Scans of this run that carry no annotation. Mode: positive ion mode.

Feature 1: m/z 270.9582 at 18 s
mz_array: [80.9481,82.9451,90.9767,96.9219,104.9925,116.9925,135.0032,165.0138,212.9750,212.9999,214.0067,234.9816]
intensity_array: [100,21,2,5,15,4,47,3,2,15,13,23]

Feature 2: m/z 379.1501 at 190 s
mz_array: [50.9391,58.0655,102.8897,199.0453,209.0721,257.8325,295.1172,343.1731,379.1495]
intensity_array: [5,5,6,8,7,7,8,7,100]

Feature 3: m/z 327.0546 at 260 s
mz_array: [118.9720,167.0858,168.0894,187.1186,187.1270,216.1582,246.1940,287.0656,317.8710]
intensity_array: [6,100,18,4,3,3,4,45,4]

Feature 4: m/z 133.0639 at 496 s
mz_array: [64.9277,79.9967,86.0966,88.0043,89.0021,90.0009,91.0006,97.0096,98.0074,99.0062,100.0141,107.0127,115.9643,117.9598,118.9675,119.9574,123.9647,133.0639]
intensity_array: [5,3,3,8,100,17,5,4,54,9,4,4,4,37,4,5,5,14]
